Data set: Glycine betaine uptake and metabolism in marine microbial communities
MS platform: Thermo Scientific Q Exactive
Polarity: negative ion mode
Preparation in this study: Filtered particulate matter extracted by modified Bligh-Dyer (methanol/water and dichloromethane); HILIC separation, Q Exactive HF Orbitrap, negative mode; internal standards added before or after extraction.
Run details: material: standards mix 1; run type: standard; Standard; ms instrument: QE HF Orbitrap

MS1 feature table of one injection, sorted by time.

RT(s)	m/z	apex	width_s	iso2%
553	225.813	1.1e5	19	-
553	114.901	1.0e5	9	-
553	100.984	6.7e4	7	-
554	224.812	3.9e5	19	-
554	188.879	2.1e5	24	-
554	282.771	1.0e5	16	-
554	214.945	8.3e4	11	-
555	155.001	7.4e5	18	-
555	213.073	1.1e5	8	-
555	215.074	1.0e5	7	-
557	60.983	7.6e5	11	-
557	136.862	4.0e5	52	-
557	159.905	2.4e5	26	-
557	94.956	2.3e5	45	-
557	174.860	1.9e5	34	-
557	154.868	1.5e5	7	-
557	152.883	1.5e5	24	-
557	177.859	1.5e5	39	-
557	176.858	1.4e5	9	-
557	173.082	1.4e5	23	-
557	152.871	1.3e5	6	-
557	96.008	9.5e4	12	-
558	112.998	2.9e5	14	-
558	190.877	1.2e5	26	-
558	242.787	6.6e4	5	-
558	268.801	6.2e4	6	-
559	152.995	2.3e5	8	-
559	129.055	9.9e4	34	-
560	211.991	1.2e5	11	-
560	240.790	9.8e4	16	-
560	344.980	7.7e4	9	-
561	116.071	3.7e5	16	-
561	209.994	1.3e5	14	-
561	135.883	1.1e5	35	-
561	190.845	9.8e4	12	-
562	228.866	1.4e5	31	-
562	213.089	4.7e4	11	-
563	60.870	4.3e5	10	-
563	288.877	1.9e5	36	-
563	262.784	1.4e5	27	-
563	248.054	9.2e4	31	-
564	112.985	3.9e5	37	-
564	61.036	1.9e5	19	-
564	156.911	1.6e5	18	-
564	188.847	1.1e5	25	-
564	401.559	9.3e4	12	-
564	264.781	8.9e4	24	-
564	260.787	7.4e4	25	-
564	157.086	6.3e4	11	-
565	92.959	5.5e5	48	-
565	61.001	3.4e5	6	-
565	98.973	1.7e5	5	-
565	61.005	1.7e5	20	-
565	60.978	1.4e5	13	-
565	202.828	8.7e4	25	-
565	189.077	8.2e4	27	-
565	112.998	2.7e5	68	-
565	148.891	2.7e5	35	-
565	208.902	1.9e5	32	-
565	114.019	1.1e5	39	-
565	188.092	1.0e5	24	-
565	136.880	1.0e5	24	-
566	133.886	6.8e5	37	-
566	113.923	1.3e5	31	-
566	172.028	8.4e4	7	-
566	268.914	8.1e4	18	-
566	187.062	7.8e4	7	-
566	186.850	7.1e4	22	-
566	103.039	5.9e4	5	-
567	195.811	3.0e5	5	-
567	197.808	3.0e5	4	-
567	157.051	2.3e5	9	-
567	204.825	1.4e5	35	-
567	132.921	1.3e5	33	-
567	162.067	7.6e4	7	-
567	206.822	6.6e4	13	-
568	130.924	2.7e5	29	-
568	286.880	2.6e5	33	-
568	121.040	7.3e4	7	-
568	119.024	5.3e4	11	-
569	61.001	5.9e5	9	-
569	99.969	8.4e4	17	-
569	90.009	6.7e4	7	-
569	164.035	5.2e4	6	-
570	210.899	1.7e5	20	-
570	127.075	9.8e4	14	-
570	217.108	6.6e4	6	-
570	116.024	5.8e4	7	-
570	171.102	5.4e4	5	-
570	174.828	5.1e4	11	-
570	137.917	4.0e4	6	-
571	171.066	3.4e5	13	-
571	147.067	1.5e5	19	-
571	198.078	1.1e5	20	-
571	177.078	8.9e4	12	-
571	146.072	8.8e4	13	-
571	209.967	7.5e4	9	-
571	244.986	5.4e4	11	-
571	99.925	4.7e4	10	-
572	148.863	4.3e5	24	-
572	209.976	1.7e5	17	-
572	226.869	1.5e5	31	-
572	211.973	5.2e4	14	-
573	96.921	2.4e5	31	-
573	207.979	2.4e5	17	-
573	114.055	2.2e5	13	-
573	140.975	1.2e5	15	-
573	193.979	8.0e4	10	-
573	344.979	7.5e4	9	-
573	152.871	7.1e4	8	-
573	138.859	6.0e4	6	-
574	126.903	3.7e5	36	-
574	128.900	2.5e5	6	-
574	195.976	9.6e4	8	-
574	99.008	7.3e4	18	-
574	168.854	7.0e4	19	-
575	114.919	2.1e5	42	-
575	230.863	7.2e4	16	-
575	162.982	3.3e4	6	-
576	87.971	1.1e5	15	-
576	100.970	6.9e4	6	-
577	145.051	4.6e5	6	-
577	92.024	3.2e5	6	-
577	150.888	2.5e5	31	-
577	157.051	2.2e5	6	-
577	136.051	2.2e5	10	-
577	122.035	2.1e5	8	-
577	163.062	2.1e5	20	-
577	131.035	2.0e5	5	-
577	246.057	1.7e5	37	-
577	175.062	1.4e5	12	-
577	107.024	1.2e5	22	-
577	172.062	1.2e5	10	-
577	202.073	1.2e5	5	-
577	142.972	1.1e5	14	-
577	93.008	1.0e5	16	-
577	149.046	9.6e4	7	-
577	172.028	6.9e4	9	-
577	89.969	6.4e4	7	-
577	173.046	6.3e4	7	-
577	100.003	5.5e4	18	-
578	74.939	1.4e5	19	-
578	158.908	6.2e4	7	-
578	184.007	1.4e5	58	-
578	72.992	1.2e5	32	-
579	117.018	5.5e5	62	-
579	164.071	7.4e4	5	-
579	182.856	5.9e4	15	-
580	351.061	3.9e5	6	50
580	128.034	2.5e5	11	-
580	329.091	1.6e5	7	-
581	224.812	3.5e5	4	-
581	244.083	3.3e5	13	-
581	226.809	2.6e5	4	-
581	315.097	1.3e5	7	-
581	214.859	6.7e4	4	-
582	108.936	2.4e5	46	-
582	99.019	8.3e4	10	-
583	215.033	1.3e5	7	-
584	150.950	1.1e5	6	-
585	169.833	6.0e5	6	-
585	167.836	5.3e5	4	-
585	170.833	5.1e5	6	-
585	168.836	3.2e5	6	-
585	172.830	3.0e5	7	-
585	171.831	2.7e5	5	-
585	65.013	1.7e5	10	-
585	275.104	1.4e5	8	-
585	289.070	1.3e5	15	-
586	101.023	5.5e5	14	-
586	157.086	1.2e5	7	-
586	171.102	1.2e5	10	-
587	60.967	5.1e5	5	-
587	214.081	1.7e5	13	-
588	88.003	2.1e5	36	-
588	220.047	2.0e5	9	-
588	114.019	1.1e5	18	-
589	187.097	3.5e5	17	-
590	60.957	3.2e5	33	-
590	210.059	1.3e5	8	-
590	111.055	1.1e5	10	-
591	123.901	5.0e5	17	-
591	348.870	2.3e5	21	-
591	81.045	1.3e5	12	-
591	253.093	6.2e5	12	-
591	61.027	2.7e5	16	-
591	129.091	1.7e5	40	-
591	61.010	1.5e5	6	-
592	80.916	1.7e5	48	-
592	129.055	1.6e5	36	-
592	181.061	1.4e5	8	-
593	166.054	3.8e5	55	-
594	346.872	2.9e5	17	-
594	60.979	2.8e5	5	-
594	243.045	1.8e5	8	-
595	116.933	1.9e5	84	-
597	114.935	3.0e5	14	-
597	143.107	2.6e5	117	-
597	115.039	2.3e5	23	-
597	103.039	1.2e5	21	-
597	143.071	1.1e5	24	-
597	214.933	1.0e5	9	-
598	158.008	3.1e5	15	-
598	82.040	2.3e5	7	-
598	99.925	2.2e5	7	-
598	228.011	2.1e5	52	-
598	213.073	1.8e5	22	-
598	157.051	1.5e5	10	-
598	192.972	1.1e5	10	-
599	71.013	3.9e5	14	-
599	180.958	1.7e5	33	-
599	215.074	1.2e5	22	-
600	78.918	1.7e5	68	-
601	117.928	1.4e5	30	-
601	96.008	1.4e5	12	-
601	272.925	1.0e5	6	-
602	171.102	9.2e4	7	-
603	125.899	2.2e5	33	-
603	89.023	1.2e5	115	-
604	109.040	7.2e5	17	-
604	91.029	4.0e5	13	-
604	114.935	2.5e5	5	-
604	199.170	1.6e5	50	-
605	123.901	5.5e5	68	-
605	80.011	1.3e5	26	-
605	249.970	1.1e5	65	-
606	129.018	4.2e5	10	-
606	209.091	1.7e5	8	-
607	227.089	2.3e5	10	-
607	284.268	1.7e5	56	-
608	61.005	2.1e5	12	-
609	145.051	5.2e5	13	-
609	61.027	3.3e5	23	-
609	156.000	1.1e5	21	-
610	167.020	7.4e5	11	-
610	131.035	5.0e5	5	-
610	118.040	4.9e5	5	-
610	120.056	3.8e5	10	-
610	157.051	3.5e5	5	-
610	105.045	3.4e5	10	-
610	130.040	3.4e5	6	-
610	188.112	3.2e5	12	-
610	171.067	3.0e5	6	-
610	159.066	2.4e5	12	-
610	133.051	2.3e5	11	-
610	175.062	2.1e5	8	-
610	147.067	1.5e5	8	-
610	189.078	1.3e5	6	-
610	182.031	1.2e5	10	-
610	184.007	9.8e4	6	-
610	144.056	8.9e4	9	-
611	60.967	5.8e5	13	-
611	61.003	4.0e5	26	-
611	114.935	3.0e5	6	-
611	76.969	1.0e5	6	-
612	227.202	9.0e4	5	-
612	138.019	7.6e4	7	-
613	63.999	1.6e5	14	-
613	213.073	1.3e5	14	-
613	187.062	1.3e5	10	-
614	238.949	1.2e5	76	-
615	72.992	1.2e5	5	-
616	60.870	6.9e5	20	-
616	171.138	1.5e5	51	-
617	428.050	9.2e4	5	-
617	237.124	8.6e4	5	-
617	128.034	8.2e4	10	-
617	101.023	6.0e5	64	-
618	256.947	1.3e5	16	-
618	157.086	1.1e5	17	-
618	72.008	1.1e5	7	-
618	143.070	1.0e5	5	-
619	222.098	2.0e5	10	-
619	192.972	1.2e5	19	-
622	834.135	3.6e5	22	-
622	138.019	1.3e5	6	-
622	114.019	1.2e5	23	-
622	184.007	1.1e5	7	-
623	171.102	1.0e5	6	-
625	835.138	1.6e5	19	-
625	76.969	9.7e4	6	-
625	427.549	2.2e5	23	-
625	187.061	1.2e5	15	-
625	272.924	1.2e5	8	-
626	114.935	3.0e5	28	-
626	72.992	9.1e4	7	-
627	148.051	4.0e5	18	-
627	136.051	3.6e5	24	-
627	144.102	2.6e5	11	-
627	157.051	2.5e5	21	-
627	181.071	2.4e5	15	-
627	110.035	2.2e5	10	-
627	95.024	2.2e5	13	-
627	107.024	1.7e5	8	-
627	189.078	1.7e5	21	-
627	147.067	1.5e5	16	-
627	203.093	1.3e5	14	-
629	80.011	1.6e5	24	-
629	215.074	1.5e5	57	-
629	198.078	1.5e5	18	-
629	254.097	1.3e5	8	-
630	344.036	2.6e5	23	-
630	187.097	1.2e5	16	-
631	257.372	2.4e5	33	-
631	122.035	2.4e5	16	-
631	123.055	2.1e5	23	-
632	253.093	7.6e5	13	-
632	421.549	3.1e5	17	-
632	61.027	2.9e5	23	-
633	245.043	5.9e5	12	-
634	65.013	5.9e5	11	-
634	125.899	1.9e5	28	-
634	214.080	1.4e5	48	-
634	61.009	1.3e5	8	-
634	249.970	1.3e5	16	-
635	411.065	2.3e5	23	-
636	60.957	3.5e5	41	-
636	293.176	9.9e4	5	-
637	254.698	5.1e5	24	-
637	91.021	2.9e5	75	-
637	61.005	2.7e5	16	-
637	111.055	2.3e5	6	-
637	173.082	2.1e5	26	-
637	823.138	1.8e5	23	-
637	422.050	1.3e5	11	-
637	210.059	1.3e5	40	-
637	191.975	1.2e5	5	-
638	92.049	1.3e5	8	-
639	253.372	1.8e5	18	-
640	822.135	3.4e5	23	-
641	337.907	5.2e5	70	-
641	194.905	3.4e5	17	-
641	61.036	2.7e5	36	-
641	100.039	1.4e5	19	-
642	154.947	1.8e5	10	-
642	102.055	1.2e5	54	-
643	61.998	1.7e5	10	-
643	255.032	1.3e5	28	-
643	199.170	1.2e5	23	-
645	256.237	3.1e5	12	-
645	188.954	1.6e5	12	-
645	237.124	1.5e5	41	-
645	192.972	1.4e5	46	-
645	184.007	9.7e4	7	-
645	132.983	7.6e5	64	-
645	61.017	6.0e5	17	-
645	172.957	3.8e5	13	-
645	95.979	2.9e5	18	-
645	96.976	2.0e5	16	-
645	134.960	1.9e5	10	-
645	198.956	1.5e5	11	-
645	117.928	1.2e5	24	-
647	60.967	5.8e5	8	-
647	148.051	5.1e5	5	-
647	105.045	4.4e5	5	-
647	157.051	4.3e5	5	-
647	171.067	3.9e5	5	-
647	159.067	3.3e5	6	-
647	175.062	3.0e5	7	-
647	162.067	2.9e5	4	-
647	201.077	1.5e5	7	-
647	111.055	1.2e5	7	-
647	406.903	1.1e5	6	-
647	76.969	6.8e5	18	-
648	228.005	2.1e5	75	-
649	63.999	1.8e5	9	-
650	213.073	1.4e5	33	-
651	171.102	9.6e4	6	-
652	60.957	3.3e5	30	-
653	87.008	2.3e5	8	-
653	115.003	1.3e5	8	-
654	65.013	6.8e5	7	-
654	92.024	6.7e5	6	-
654	68.013	6.6e5	6	-
654	163.062	6.0e5	6	-
654	136.051	5.1e5	6	-
654	82.029	5.1e5	5	-
654	82.040	5.1e5	5	-
654	134.035	4.7e5	6	-
654	99.019	2.6e5	10	-
654	173.082	2.3e5	3	-
654	125.035	2.1e5	21	-
654	191.975	1.3e5	17	-
656	339.905	2.6e5	38	-
657	61.027	3.3e5	28	-
658	105.935	1.5e5	21	-
658	118.050	3.4e5	11	-
658	144.056	1.5e5	5	-
658	78.918	9.5e4	5	-
659	174.077	1.3e5	10	-
661	122.035	2.3e5	22	-
661	126.002	2.3e5	14	-
661	111.055	1.8e5	13	-
661	138.066	1.7e5	6	-
661	146.072	1.5e5	5	-
661	177.078	1.3e5	8	-
661	214.081	1.2e5	5	-
661	108.019	1.1e5	5	-
662	159.067	2.4e5	11	-
662	74.024	1.5e5	8	-
